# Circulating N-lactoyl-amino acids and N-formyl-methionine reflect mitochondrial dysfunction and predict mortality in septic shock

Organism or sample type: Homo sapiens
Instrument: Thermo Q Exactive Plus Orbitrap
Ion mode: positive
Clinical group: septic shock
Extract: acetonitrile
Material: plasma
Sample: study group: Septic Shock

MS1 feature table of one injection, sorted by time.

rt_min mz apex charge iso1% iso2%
5.79 106.971 2.4e5 - - -
5.79 176.041 1.8e5 - - -
5.81 720.016 1.0e6 2 64 -
5.81 228.022 9.0e5 - - -
5.81 802.020 8.1e5 2 81 -
5.81 960.964 7.1e5 2 78 -
5.81 172.980 6.8e5 - - -
5.81 580.973 5.9e5 - - -
5.81 669.960 5.9e5 - - -
5.81 855.502 5.8e5 - - -
5.81 486.488 5.7e5 2 61 -
5.81 761.519 5.5e5 - - -
5.81 84.556 5.5e5 - - -
5.81 434.984 4.3e5 - - -
5.81 786.985 4.1e5 - - -
5.81 937.504 3.4e5 - - -
5.81 93.667 3.4e5 - - -
5.81 804.943 3.0e5 - - -
5.81 787.960 2.7e5 - - -
5.81 266.610 2.6e5 - - -
5.81 135.003 2.5e5 - - -
5.81 524.953 2.1e5 - - -
5.81 105.581 1.9e5 - - -
5.83 867.985 1.2e6 - - -
5.83 638.012 1.0e6 2 60 -
5.83 350.984 9.4e5 - - -
5.83 785.479 7.3e5 - - -
5.83 418.989 7.1e5 - - -
5.83 937.003 7.0e5 - - -
5.83 751.963 5.6e5 - - -
5.83 989.985 5.6e5 - - -
5.83 78.107 5.2e5 - - -
5.83 268.851 5.0e5 - - -
5.83 843.520 5.0e5 - - -
5.83 640.939 4.5e5 - - -
5.83 704.980 4.5e5 - - -
5.83 978.003 4.0e5 - - -
5.83 679.515 3.8e5 - - -
5.83 244.954 3.8e5 - - -
5.83 884.522 3.6e5 - - -
5.83 763.943 3.5e5 - - -
5.83 444.985 3.5e5 - - -
5.83 990.486 3.1e5 - - -
5.83 674.956 2.8e5 - - -
5.83 856.004 2.7e5 - - -
5.83 87.749 2.6e5 - - -
5.83 296.060 2.4e5 - - -
5.83 271.419 2.3e5 - - -
5.83 212.972 2.2e5 - - -
5.83 96.329 2.1e5 - - -
5.85 267.110 1.2e6 - - -
5.85 919.963 1.1e6 1 31 -
5.85 896.003 1.1e6 - - -
5.85 878.962 1.0e6 - - -
5.85 336.986 7.9e5 - - -
5.85 268.975 7.0e5 - - -
5.85 867.482 6.4e5 - - -
5.85 920.464 4.2e5 2 79 -
5.85 727.438 4.1e5 - - -
5.85 514.976 3.8e5 - - -
5.85 555.000 3.8e5 - - -
5.85 87.218 3.3e5 - - -
5.85 241.030 2.5e5 - - -
5.87 251.137 1.2e6 - - -
5.87 333.139 9.2e5 - - -
5.87 598.990 2.5e5 - - -
5.87 457.467 2.3e5 - - -
5.89 765.062 1.1e6 - - -
5.89 611.014 9.9e5 - - -
5.89 529.010 8.4e5 - - -
5.89 207.014 7.1e5 - - -
5.89 789.022 6.2e5 - - -
5.89 459.031 4.2e5 - - -
5.89 593.973 4.0e5 - - -
5.89 929.066 3.2e5 - - -
5.89 664.998 2.8e5 - - -
5.89 104.408 2.1e5 - - -
5.90 84.044 1.0e6 - - -
5.90 152.032 9.8e5 - - -
5.90 707.020 9.0e5 - - -
5.90 625.017 8.4e5 - - -
5.90 540.991 7.7e5 - - -
5.90 847.064 7.3e5 - - -
5.90 543.014 7.1e5 - - -
5.90 581.992 7.1e5 - - -
5.90 499.990 5.2e5 - - -
5.90 511.971 5.1e5 - - -
5.90 377.028 3.8e5 - - -
5.90 371.020 3.8e5 - - -
5.90 603.035 3.3e5 - - -
5.90 871.025 2.7e5 - - -
5.90 391.997 2.3e5 - - -
5.92 104.956 8.7e5 - - -
5.92 570.012 8.3e5 - - -
5.92 268.848 5.7e5 - - -
5.92 105.000 4.8e5 - - -
5.92 186.909 4.1e5 - - -
5.92 110.071 3.3e5 - - -
5.92 187.013 2.5e5 - - -
5.92 128.962 2.2e5 - - -
